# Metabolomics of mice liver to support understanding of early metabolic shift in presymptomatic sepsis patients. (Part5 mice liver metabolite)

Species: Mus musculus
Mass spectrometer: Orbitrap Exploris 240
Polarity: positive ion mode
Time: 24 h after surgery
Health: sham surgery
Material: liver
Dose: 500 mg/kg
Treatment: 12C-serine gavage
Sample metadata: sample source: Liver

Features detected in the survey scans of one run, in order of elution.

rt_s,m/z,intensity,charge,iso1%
426,849.766,2.8e5,-,-
426,704.971,2.5e5,-,-
427,473.280,1.3e6,-,-
427,736.769,1.3e6,-,-
427,736.600,1.1e6,3,102
427,847.668,7.8e5,-,-
427,760.611,7.6e5,-,-
427,749.096,6.9e5,3,113
427,784.941,5.3e5,-,-
427,924.146,5.1e5,-,-
427,705.140,5.0e5,-,-
427,847.868,3.7e5,-,-
427,775.416,3.2e5,-,-
427,490.266,2.9e5,-,-
428,241.204,1.9e6,-,-
428,753.412,1.9e6,2,96
428,617.369,1.7e6,-,-
428,729.433,1.6e6,3,90
428,617.512,1.5e6,-,-
428,615.654,1.5e6,-,-
428,566.299,1.4e6,-,-
428,650.237,1.2e6,-,-
428,863.914,1.1e6,-,-
428,615.797,9.8e5,-,-
428,517.396,9.4e5,-,-
428,146.118,9.4e5,-,-
428,698.908,9.0e5,2,87
428,726.747,7.5e5,-,-
428,875.116,7.3e5,-,-
428,910.329,6.0e5,-,-
428,466.274,5.9e5,-,-
428,838.445,5.5e5,-,-
428,74.096,5.4e5,-,-
428,763.042,5.3e5,-,-
428,729.266,5.0e5,-,-
428,727.590,4.7e5,-,-
428,896.278,4.7e5,-,-
428,617.083,3.9e5,-,-
428,833.150,3.7e5,-,-
428,764.400,2.8e5,-,-
428,758.609,2.0e6,-,-
428,909.727,1.9e6,-,-
428,729.600,1.8e6,-,-
428,860.710,1.6e6,-,-
428,719.762,1.6e6,-,-
428,861.712,1.6e6,-,-
428,821.457,1.5e6,-,-
428,617.226,1.4e6,-,-
428,909.928,1.4e6,-,-
428,909.529,1.2e6,-,-
428,863.714,1.2e6,-,-
428,910.128,1.1e6,-,-
428,617.656,1.1e6,-,-
428,615.081,1.1e6,-,-
428,729.935,9.6e5,-,-
428,649.951,9.5e5,-,-
428,757.941,9.5e5,-,-
428,871.901,9.5e5,-,-
428,864.113,9.2e5,-,-
428,864.316,8.8e5,-,-
428,875.318,7.8e5,-,-
428,821.207,7.4e5,2,158
428,732.103,6.5e5,-,-
428,533.341,6.4e5,-,-
428,770.284,4.9e5,-,-
428,763.167,4.4e5,-,-
428,88.076,3.9e5,-,-
428,199.180,2.5e5,-,-
429,844.964,6.5e5,-,-
429,796.788,6.4e5,3,103
429,219.138,5.9e5,-,-
429,229.143,4.8e5,-,-
429,724.254,4.4e5,-,-
429,335.134,4.3e5,-,-
429,727.080,3.0e5,-,-
429,332.197,1.4e6,-,-
429,675.666,9.2e5,-,-
429,229.227,8.7e5,-,-
429,675.366,8.0e5,-,-
429,844.795,6.6e5,-,-
429,750.183,5.3e5,-,-
429,675.768,5.1e5,-,-
429,863.812,3.3e5,-,-
429,809.950,2.9e5,-,-
430,750.406,1.6e6,-,-
430,750.517,1.6e6,-,-
430,645.250,1.4e6,-,-
430,750.295,1.2e6,3,77
430,675.567,1.2e6,-,-
430,675.466,1.2e6,-,-
430,645.049,1.1e6,-,-
430,844.079,7.6e5,-,-
430,764.967,7.5e5,-,-
430,719.386,6.6e5,-,-
430,764.744,6.5e5,-,-
430,724.399,6.1e5,-,-
430,777.423,5.7e5,-,-
430,750.852,5.3e5,-,-
430,843.956,5.1e5,2,63
430,921.212,4.9e5,-,-
